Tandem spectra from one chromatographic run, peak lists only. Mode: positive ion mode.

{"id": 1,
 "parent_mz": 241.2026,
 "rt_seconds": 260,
 "MZ": [88.0746,97.1053,99.0472,99.0783,107.0831,115.0405,123.1166,127.0698,140.1463,145.1013,151.1150,171.1154,171.1466,193.0804,197.1627,200.0823,204.1154,209.1472,222.1094,223.1280,224.1310,241.2028],
 "int": [9,10,10,11,10,9,17,8,12,9,9,8,9,8,9,10,8,9,10,13,8,100]}

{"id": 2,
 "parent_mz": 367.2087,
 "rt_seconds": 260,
 "MZ": [99.0435,101.0575,107.0904,109.1016,127.1124,143.1080,150.0620,159.1055,165.0942,183.0992,244.1279,251.1640,253.1656,267.1627,281.0909,307.1543,328.1673,349.1694,349.2315,351.2466,365.1898,367.2055],
 "int": [12,12,13,13,20,18,16,12,17,17,14,17,12,19,13,13,12,18,13,16,24,100]}

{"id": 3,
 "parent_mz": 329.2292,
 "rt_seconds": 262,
 "MZ": [95.0843,113.0913,121.1025,127.0721,129.0406,143.0729,161.0651,161.0928,171.1024,172.0425,172.0921,221.1674,228.1281,234.1094,249.1422,292.1946,294.2149,295.2244,311.1919,327.1418,327.2122,329.2307],
 "int": [6,8,10,7,9,6,7,10,10,6,9,8,7,7,6,9,9,17,11,7,15,100]}

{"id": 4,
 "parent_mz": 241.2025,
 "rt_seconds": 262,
 "MZ": [109.0658,113.0998,123.1215,125.0920,133.0988,136.0764,139.1103,149.0919,168.0604,172.0895,182.0918,183.1477,205.1237,219.0938,223.0964,223.1274,225.1186,225.1511,227.0663,231.0562,231.1015,241.2004],
 "int": [30,21,25,19,18,19,33,28,24,19,24,35,21,22,22,50,24,19,22,21,23,100]}

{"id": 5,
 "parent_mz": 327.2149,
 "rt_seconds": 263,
 "MZ": [101.0610,105.0672,107.0869,123.0788,157.1265,171.1023,172.0993,172.1311,181.1004,185.0817,195.0967,205.1210,209.1248,216.1227,223.1389,249.0416,267.2818,292.1997,309.1730,309.2067,311.2108,327.2129],
 "int": [18,18,30,30,20,33,16,30,21,16,16,36,18,18,17,16,16,24,20,50,34,100]}

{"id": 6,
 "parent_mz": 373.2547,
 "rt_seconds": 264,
 "MZ": [111.0803,125.0929,128.1050,158.0614,161.1173,251.1796,267.1550,272.1467,272.2191,281.1422,293.1638,297.0950,312.1463,339.2129,341.1358,356.1169,357.2283,357.2734,371.1745,371.1995,371.2403,373.2545],
 "int": [6,7,6,6,6,6,9,6,7,7,6,6,6,7,10,6,7,7,9,11,17,100]}

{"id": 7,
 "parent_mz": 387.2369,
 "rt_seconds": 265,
 "MZ": [91.0566,97.1013,123.0766,125.0932,127.1101,134.0730,137.0953,171.1008,179.1035,183.0991,189.1055,189.1473,205.1248,209.1127,227.1295,232.1209,288.1542,309.2097,367.2516,369.2454,385.2541,385.2903],
 "int": [57,97,69,100,61,45,50,76,78,55,49,47,62,58,68,46,47,54,70,59,60,64]}

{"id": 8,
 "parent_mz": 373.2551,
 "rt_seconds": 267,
 "MZ": [107.0882,113.0975,114.0892,123.1141,125.0963,133.1033,136.0994,149.0990,173.1175,192.1348,240.2346,250.1472,284.1656,287.1663,310.2454,353.2069,354.6665,356.1642,371.1916,371.2397,371.2810,373.2560],
 "int": [5,4,4,4,6,8,4,4,5,4,7,4,4,6,4,4,5,5,4,27,5,100]}

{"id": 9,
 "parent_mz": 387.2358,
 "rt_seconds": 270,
 "MZ": [107.0860,123.0832,136.0508,149.0554,166.1278,169.1239,207.0285,209.1335,210.1161,214.1232,217.1441,233.1108,260.1149,262.1968,282.2422,291.1692,363.2281,368.2381,385.2401,385.2528,385.2900,387.2328],
 "int": [24,15,16,13,15,14,14,13,16,14,17,14,16,13,13,13,17,34,17,17,17,100]}

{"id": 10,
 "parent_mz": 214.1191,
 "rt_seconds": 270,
 "MZ": [93.0701,107.0799,110.0984,121.0623,142.0804,143.0798,143.9968,149.1329,153.0832,153.1240,155.1084,167.1387,169.0837,169.1211,171.1048,175.1568,185.1032,193.0829,195.1057,195.1382,197.1150,214.1185],
 "int": [10,6,9,9,11,7,8,7,7,7,8,6,6,6,8,7,7,10,9,6,6,100]}

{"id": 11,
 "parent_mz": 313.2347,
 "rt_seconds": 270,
 "MZ": [85.0649,96.0930,100.0840,111.0783,121.1014,125.0540,125.0935,135.1158,165.0874,173.1164,212.1411,213.1459,231.2100,232.0754,239.1520,276.1993,277.2156,293.2059,294.2130,295.1289,295.2256,313.2358],
 "int": [18,18,19,24,17,20,38,19,19,52,17,23,19,20,18,19,26,24,34,22,27,100]}

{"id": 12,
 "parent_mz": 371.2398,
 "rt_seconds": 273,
 "MZ": [99.0525,111.0769,143.1037,168.1454,169.0980,174.1454,177.1321,181.1084,200.0963,215.1314,216.1315,224.1755,249.0636,254.1289,271.2030,337.0940,353.1892,353.2378,369.1500,369.2274,369.2937,371.2393],
 "int": [6,6,6,6,9,5,5,6,6,6,8,6,6,7,6,6,5,9,7,6,8,100]}

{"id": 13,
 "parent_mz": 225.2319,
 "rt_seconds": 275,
 "MZ": [85.0650,95.0474,95.0856,99.0426,109.0309,109.0994,123.0764,140.9996,150.0205,161.1281,163.1047,164.1121,165.0303,167.1106,179.1420,181.1070,193.0942,197.1375,203.1082,208.1514,209.1534,225.2320],
 "int": [5,4,8,4,5,4,4,5,4,5,4,4,6,4,5,5,4,4,5,5,5,100]}

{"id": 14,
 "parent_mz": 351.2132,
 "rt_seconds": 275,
 "MZ": [86.0931,97.1013,99.0802,109.0600,120.0822,121.0799,149.0602,155.1424,178.0791,187.1161,205.1349,212.1314,250.1190,252.1890,255.1800,260.1726,333.1980,333.2643,334.2675,335.2871,349.1979,351.2110],
 "int": [11,20,13,12,12,11,12,24,14,13,11,11,12,12,14,11,16,21,12,11,16,100]}

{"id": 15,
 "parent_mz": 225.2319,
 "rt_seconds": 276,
 "MZ": [109.0974,121.1040,142.0569,149.0263,149.1307,151.1160,167.1004,167.1518,170.0586,171.0842,181.1246,183.0481,184.0959,189.1284,193.0943,203.1168,209.1177,209.1509,215.1064,215.1420,221.0374,225.2316],
 "int": [7,7,6,6,4,5,4,4,5,6,5,5,5,4,5,5,5,7,4,5,5,100]}

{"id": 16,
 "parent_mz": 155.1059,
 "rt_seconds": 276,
 "MZ": [79.0173,85.0651,95.0844,99.0783,109.0982,110.0965,113.0955,113.9619,136.0856,137.0731,137.0971,138.1039,139.0775,155.1040],
 "int": [45,25,31,20,56,23,20,21,29,31,75,21,22,100]}

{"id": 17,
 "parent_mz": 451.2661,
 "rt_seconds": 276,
 "MZ": [123.0806,125.0952,133.0862,153.0882,171.1029,189.1121,210.1469,211.1429,223.1261,227.1258,228.1324,245.1392,249.1420,301.0961,393.1552,397.2199,415.2323,416.2306,417.2596,434.2791,449.2519,451.2649],
 "int": [16,19,19,15,29,14,16,22,18,47,22,30,22,16,18,15,56,20,16,16,71,100]}

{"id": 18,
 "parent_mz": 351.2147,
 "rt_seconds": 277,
 "MZ": [100.0503,125.0630,131.0880,149.0943,157.0883,163.1094,185.0251,187.1187,195.1217,207.1373,233.1157,260.1727,269.2129,277.2112,300.2252,319.1898,333.2033,333.2775,335.2576,349.2010,349.2367,351.2107],
 "int": [18,20,19,23,19,21,28,25,25,17,20,24,21,26,18,21,26,26,22,50,22,100]}

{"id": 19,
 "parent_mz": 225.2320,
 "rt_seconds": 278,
 "MZ": [86.0581,97.0661,97.1033,99.0426,109.0650,121.0961,127.1057,133.0988,150.0279,150.0985,151.1090,164.1122,173.0688,203.1140,206.1171,207.1379,208.1113,209.1477,214.0323,214.1196,223.2062,225.2319],
 "int": [6,6,6,6,10,8,8,11,7,6,6,6,7,7,6,10,6,7,7,6,6,100]}

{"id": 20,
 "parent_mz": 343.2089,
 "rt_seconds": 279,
 "MZ": [99.0843,105.0715,113.0533,123.1186,125.0959,143.1039,153.0899,155.1111,163.0773,173.0753,193.1282,201.1299,209.1194,228.0982,239.0603,242.1193,291.1895,326.9945,327.2149,341.1926,341.2710,343.2100],
 "int": [6,6,7,7,8,7,9,6,9,8,7,6,16,6,6,6,9,6,10,6,8,100]}

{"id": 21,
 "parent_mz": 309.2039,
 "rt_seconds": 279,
 "MZ": [99.0791,127.1125,135.1203,151.1008,151.1083,155.1037,182.1295,211.1692,218.1200,233.1887,235.1709,274.1942,275.2003,289.1815,291.1967,291.2568,292.2015,293.1770,293.2132,307.1649,307.1920,309.2006],
 "int": [58,46,43,35,45,38,37,41,43,43,35,48,47,46,52,64,58,45,55,39,100,87]}

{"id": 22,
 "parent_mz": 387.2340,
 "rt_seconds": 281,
 "MZ": [95.0514,101.0647,105.0715,125.0940,133.0885,169.1060,205.1295,211.1323,217.0997,218.1071,241.1922,253.1184,291.1084,291.2015,296.0854,323.0964,369.2167,370.2592,371.2410,385.2201,385.2917,387.2345],
 "int": [8,4,5,6,4,4,5,4,18,6,4,4,4,5,4,4,5,5,5,4,4,100]}

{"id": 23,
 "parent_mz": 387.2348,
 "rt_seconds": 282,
 "MZ": [97.0655,127.0833,143.0896,144.1045,151.0729,156.1155,163.0697,217.1026,221.1232,227.1225,237.1521,239.1309,256.2262,266.2442,284.6890,361.2569,369.2607,370.2593,371.2428,385.2176,385.2888,387.2360],
 "int": [6,6,8,7,6,5,8,16,5,6,5,6,6,6,6,6,7,8,6,18,10,100]}

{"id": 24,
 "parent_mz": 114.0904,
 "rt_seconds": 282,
 "MZ": [90.9923,114.0905],
 "int": [1,100]}

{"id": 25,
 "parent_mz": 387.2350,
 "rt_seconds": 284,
 "MZ": [93.0693,107.0905,123.0812,125.0955,139.0753,149.1357,151.1101,179.0863,189.1100,205.1346,209.0504,217.1050,231.1077,235.1327,287.1796,292.1915,351.2159,369.2379,372.2908,385.2233,385.2916,387.2345],
 "int": [8,8,7,14,8,11,8,7,7,9,14,17,9,7,8,7,12,11,7,13,12,100]}

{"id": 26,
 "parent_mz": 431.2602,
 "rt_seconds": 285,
 "MZ": [113.0956,123.0437,127.0734,151.0770,182.0624,183.0967,183.1182,227.1278,242.1812,261.1294,319.1509,321.1501,331.3152,346.1781,385.1556,393.3250,395.2814,415.2318,416.2990,429.2317,429.3187,431.2604],
 "int": [4,3,4,3,4,4,3,4,3,11,4,3,4,3,3,3,4,3,4,4,5,100]}

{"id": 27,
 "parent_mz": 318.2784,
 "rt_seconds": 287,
 "MZ": [85.0651,91.0542,125.0943,126.0924,141.0847,145.1004,153.1243,161.0627,169.1008,187.1106,188.0691,189.1608,202.1123,211.0789,226.2203,256.1544,257.1991,259.1724,277.1410,280.1453,281.1678,318.2768],
 "int": [13,22,12,12,13,21,11,12,13,12,13,11,11,12,35,12,14,19,21,13,12,100]}

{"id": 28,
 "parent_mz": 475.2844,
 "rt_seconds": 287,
 "MZ": [107.0472,123.0745,137.0918,167.1088,177.0884,183.1047,229.1336,235.1296,249.1454,273.0398,287.1515,295.1602,305.1514,317.1708,319.2203,427.2039,437.2684,457.2055,457.2905,473.2558,473.3425,475.2835],
 "int": [11,11,8,7,9,7,7,8,9,9,7,7,10,9,7,8,8,8,9,21,27,100]}

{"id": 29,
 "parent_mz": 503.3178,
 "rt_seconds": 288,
 "MZ": [95.0630,105.0714,109.0995,137.0941,143.0830,151.0720,159.1207,161.1307,201.1248,215.1070,227.1281,249.1140,259.1070,262.1371,284.1625,321.1736,381.1941,467.3164,501.2001,501.2876,501.3013,503.3152],
 "int": [7,7,7,8,13,7,8,7,8,8,9,7,9,7,7,8,7,11,9,11,11,100]}

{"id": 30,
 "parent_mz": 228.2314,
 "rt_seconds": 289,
 "MZ": [93.0673,95.0901,99.0763,102.0267,109.0995,132.0846,137.0951,148.0837,151.1145,181.9764,189.0928,191.1350,203.1055,207.0543,207.1144,209.1042,209.1537,210.1489,210.2201,212.2386,217.1207,228.2322],
 "int": [11,10,10,11,12,10,13,11,11,16,10,11,11,10,12,12,10,10,23,11,11,100]}

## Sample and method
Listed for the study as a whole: Homo sapiens, environmental samples
Mass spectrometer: maXis
Preparation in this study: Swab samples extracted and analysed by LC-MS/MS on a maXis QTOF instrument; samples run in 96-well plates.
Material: house wall surface
Data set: Amazon skin and environmental samples
Keywords: Amazon, skin, environment
Repository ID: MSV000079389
